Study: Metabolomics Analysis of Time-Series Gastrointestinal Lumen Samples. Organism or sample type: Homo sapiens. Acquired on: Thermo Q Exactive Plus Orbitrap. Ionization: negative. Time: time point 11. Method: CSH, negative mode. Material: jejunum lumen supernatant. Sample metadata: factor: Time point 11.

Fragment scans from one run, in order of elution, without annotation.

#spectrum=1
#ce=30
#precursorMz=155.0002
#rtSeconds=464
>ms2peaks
72.992: 999,
74.093: 127

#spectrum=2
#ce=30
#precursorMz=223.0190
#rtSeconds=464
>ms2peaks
99.005: 29,
100.100: 17,
118.006: 19,
141.015: 999,
176.950: 28

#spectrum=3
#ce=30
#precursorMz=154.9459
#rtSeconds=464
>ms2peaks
72.991: 71,
96.052: 12,
150.034: 12,
154.946: 999

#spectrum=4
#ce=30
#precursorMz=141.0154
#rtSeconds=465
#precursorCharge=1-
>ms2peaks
70.200: 793,
73.396: 994,
85.257: 999,
121.858: 913,
134.458: 826

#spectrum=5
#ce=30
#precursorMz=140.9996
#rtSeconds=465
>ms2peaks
72.313: 999,
72.882: 772,
85.826: 737,
91.240: 865

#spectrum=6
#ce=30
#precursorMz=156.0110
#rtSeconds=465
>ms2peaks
78.972: 21,
79.980: 21,
92.049: 436,
156.011: 999

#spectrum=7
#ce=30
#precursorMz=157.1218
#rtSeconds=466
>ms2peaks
75.007: 120,
89.023: 37,
93.053: 53,
98.938: 154,
113.096: 30,
113.925: 810,
139.076: 25,
154.858: 22,
157.122: 999

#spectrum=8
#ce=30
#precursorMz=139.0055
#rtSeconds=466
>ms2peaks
76.933: 58,
80.307: 58,
96.959: 999,
115.188: 50,
139.006: 328

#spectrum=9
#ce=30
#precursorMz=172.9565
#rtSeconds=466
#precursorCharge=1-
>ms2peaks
76.968: 24,
154.915: 14,
154.946: 999,
172.956: 214

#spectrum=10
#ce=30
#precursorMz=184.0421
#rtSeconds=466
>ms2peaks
76.968: 60,
166.031: 106,
182.027: 15,
184.042: 999

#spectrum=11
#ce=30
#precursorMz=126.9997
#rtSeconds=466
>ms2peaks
80.594: 999,
106.331: 914,
118.213: 974

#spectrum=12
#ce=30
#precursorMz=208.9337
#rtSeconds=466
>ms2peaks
76.969: 79,
90.075: 57,
127.000: 999,
141.016: 107

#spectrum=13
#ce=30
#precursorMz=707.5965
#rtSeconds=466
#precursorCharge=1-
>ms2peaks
277.216: 360,
278.224: 999,
307.732: 248,
624.394: 251

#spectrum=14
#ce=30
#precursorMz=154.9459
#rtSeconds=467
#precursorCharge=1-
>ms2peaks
70.259: 14,
72.991: 77,
76.320: 13,
95.182: 12,
122.793: 14,
154.946: 999

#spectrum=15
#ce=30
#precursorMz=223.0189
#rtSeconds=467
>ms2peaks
99.004: 32,
141.015: 999,
141.052: 31,
201.230: 20

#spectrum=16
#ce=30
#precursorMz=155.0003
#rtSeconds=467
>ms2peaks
72.991: 999,
78.855: 159,
134.335: 170

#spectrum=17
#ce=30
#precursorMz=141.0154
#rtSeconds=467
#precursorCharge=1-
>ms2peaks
84.884: 999

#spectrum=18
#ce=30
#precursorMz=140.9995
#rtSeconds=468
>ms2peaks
72.530: 792,
81.209: 897,
81.314: 894,
125.233: 999

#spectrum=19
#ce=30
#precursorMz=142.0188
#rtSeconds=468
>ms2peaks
75.569: 972,
92.476: 960,
93.925: 881,
94.410: 898,
95.569: 999

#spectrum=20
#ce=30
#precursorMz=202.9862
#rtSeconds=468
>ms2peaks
132.981: 54,
148.030: 27,
160.975: 406,
174.991: 999,
202.986: 280

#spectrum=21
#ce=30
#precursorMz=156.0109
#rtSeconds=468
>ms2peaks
78.972: 16,
79.979: 18,
92.049: 450,
156.011: 999

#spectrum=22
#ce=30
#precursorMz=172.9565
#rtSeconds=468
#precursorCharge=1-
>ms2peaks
76.968: 20,
154.946: 999,
154.976: 15,
172.956: 206

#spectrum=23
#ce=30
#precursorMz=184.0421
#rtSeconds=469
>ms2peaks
76.968: 50,
94.979: 20,
109.875: 15,
166.032: 114,
182.027: 22,
184.042: 999

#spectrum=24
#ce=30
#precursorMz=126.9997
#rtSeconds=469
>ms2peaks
79.037: 999,
88.610: 991

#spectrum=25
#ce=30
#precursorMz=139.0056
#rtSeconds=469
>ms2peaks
96.959: 999,
132.094: 47,
139.006: 289

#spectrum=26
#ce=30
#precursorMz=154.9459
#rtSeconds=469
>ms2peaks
72.992: 103,
73.028: 16,
130.919: 14,
154.946: 999

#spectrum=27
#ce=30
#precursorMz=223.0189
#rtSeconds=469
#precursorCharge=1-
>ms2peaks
72.046: 19,
92.928: 17,
99.005: 29,
101.890: 16,
141.015: 999,
141.053: 24

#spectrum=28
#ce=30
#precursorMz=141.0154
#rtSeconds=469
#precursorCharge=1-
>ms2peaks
89.386: 999,
93.289: 937,
114.581: 955

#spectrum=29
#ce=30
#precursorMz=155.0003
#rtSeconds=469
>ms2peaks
71.103: 150,
72.991: 999,
132.884: 171

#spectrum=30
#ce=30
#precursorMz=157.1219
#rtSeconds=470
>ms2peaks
75.007: 159,
89.023: 23,
93.052: 50,
98.938: 149,
113.096: 32,
113.925: 727,
134.059: 22,
157.122: 999

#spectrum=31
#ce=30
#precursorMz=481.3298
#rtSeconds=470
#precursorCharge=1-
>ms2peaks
92.038: 553,
106.941: 677,
261.799: 621,
304.213: 999,
436.938: 650

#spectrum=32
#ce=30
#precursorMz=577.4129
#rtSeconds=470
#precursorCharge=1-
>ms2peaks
203.077: 953,
223.265: 820,
430.738: 873,
479.196: 999

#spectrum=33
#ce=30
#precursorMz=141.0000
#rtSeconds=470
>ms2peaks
82.502: 742,
124.394: 999

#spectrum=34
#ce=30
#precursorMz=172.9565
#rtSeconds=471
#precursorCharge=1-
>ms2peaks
76.968: 21,
154.916: 12,
154.946: 999,
172.957: 208

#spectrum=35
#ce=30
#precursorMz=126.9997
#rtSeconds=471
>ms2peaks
78.745: 958,
80.100: 969,
112.675: 999

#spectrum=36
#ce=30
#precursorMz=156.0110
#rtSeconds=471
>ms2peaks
78.972: 32,
79.980: 38,
89.998: 8,
92.049: 458,
156.011: 999

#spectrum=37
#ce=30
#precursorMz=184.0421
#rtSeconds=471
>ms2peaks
76.968: 60,
94.979: 28,
114.874: 11,
166.031: 94,
166.081: 13,
184.042: 999

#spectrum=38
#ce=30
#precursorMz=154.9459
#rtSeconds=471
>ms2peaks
72.991: 86,
73.028: 13,
75.974: 13,
91.055: 11,
111.080: 12,
138.841: 12,
154.946: 999

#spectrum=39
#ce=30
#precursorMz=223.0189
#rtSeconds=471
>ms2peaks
99.004: 20,
141.015: 999,
203.066: 24

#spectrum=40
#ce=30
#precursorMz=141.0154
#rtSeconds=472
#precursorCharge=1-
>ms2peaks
96.276: 999,
131.131: 799,
132.338: 822

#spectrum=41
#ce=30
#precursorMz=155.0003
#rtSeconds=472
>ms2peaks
72.992: 999,
124.856: 133

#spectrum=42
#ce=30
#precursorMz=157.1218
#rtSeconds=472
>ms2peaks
75.007: 108,
77.982: 23,
89.023: 27,
93.052: 48,
98.938: 176,
113.096: 30,
113.925: 696,
157.122: 999

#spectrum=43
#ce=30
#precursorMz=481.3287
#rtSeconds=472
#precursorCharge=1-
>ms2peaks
127.000: 935,
203.067: 999,
239.245: 709

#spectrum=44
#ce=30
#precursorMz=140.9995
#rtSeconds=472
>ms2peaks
73.098: 903,
74.878: 728,
81.925: 857,
93.094: 944,
104.935: 981,
109.894: 866,
123.853: 994,
126.108: 812,
128.990: 971,
130.085: 820,
136.048: 999

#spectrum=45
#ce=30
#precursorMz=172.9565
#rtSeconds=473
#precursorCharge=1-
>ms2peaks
76.968: 21,
154.914: 10,
154.946: 999,
172.956: 197

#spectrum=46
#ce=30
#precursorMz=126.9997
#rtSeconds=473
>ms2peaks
81.386: 817,
95.422: 782,
106.957: 999,
115.128: 938

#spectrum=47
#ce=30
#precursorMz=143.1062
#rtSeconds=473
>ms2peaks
116.891: 238,
143.107: 999

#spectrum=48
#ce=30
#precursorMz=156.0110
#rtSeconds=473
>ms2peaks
78.972: 33,
79.980: 34,
92.049: 458,
156.011: 999

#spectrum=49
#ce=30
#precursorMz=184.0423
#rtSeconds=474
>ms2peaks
76.968: 64,
94.979: 21,
166.031: 101,
184.042: 999

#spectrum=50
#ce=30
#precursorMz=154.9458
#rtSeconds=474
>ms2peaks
72.991: 74,
79.669: 13,
88.976: 13,
154.946: 999

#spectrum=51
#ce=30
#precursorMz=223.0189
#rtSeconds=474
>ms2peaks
99.005: 63,
113.070: 17,
141.015: 999,
141.051: 36

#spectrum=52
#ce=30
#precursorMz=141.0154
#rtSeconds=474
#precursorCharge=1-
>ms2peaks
70.177: 848,
70.453: 825,
71.292: 843,
72.399: 806,
73.790: 894,
85.251: 999

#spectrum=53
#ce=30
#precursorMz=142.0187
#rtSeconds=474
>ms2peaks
99.193: 999

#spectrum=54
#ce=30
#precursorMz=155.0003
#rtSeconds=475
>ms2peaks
72.991: 999,
79.542: 158,
121.721: 145

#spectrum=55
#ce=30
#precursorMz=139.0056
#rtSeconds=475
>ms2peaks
96.958: 999,
118.812: 39,
122.396: 36,
139.006: 195

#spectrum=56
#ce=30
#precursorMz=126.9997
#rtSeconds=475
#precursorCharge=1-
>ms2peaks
75.220: 702,
85.739: 999,
101.597: 640,
103.135: 653,
106.606: 691,
115.091: 780

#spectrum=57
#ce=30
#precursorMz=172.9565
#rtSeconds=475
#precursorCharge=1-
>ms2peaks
76.968: 22,
154.946: 999,
154.977: 13,
172.956: 191

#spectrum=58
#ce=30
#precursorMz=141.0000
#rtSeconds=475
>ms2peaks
73.862: 861,
82.269: 999,
86.095: 853,
119.462: 929,
125.774: 926

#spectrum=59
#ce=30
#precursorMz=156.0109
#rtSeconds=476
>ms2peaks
78.972: 20,
79.979: 20,
83.989: 8,
92.049: 484,
156.011: 999

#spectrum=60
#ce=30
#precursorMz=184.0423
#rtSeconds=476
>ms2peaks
76.968: 52,
81.073: 12,
94.979: 28,
142.994: 15,
166.032: 99,
182.027: 24,
184.042: 999
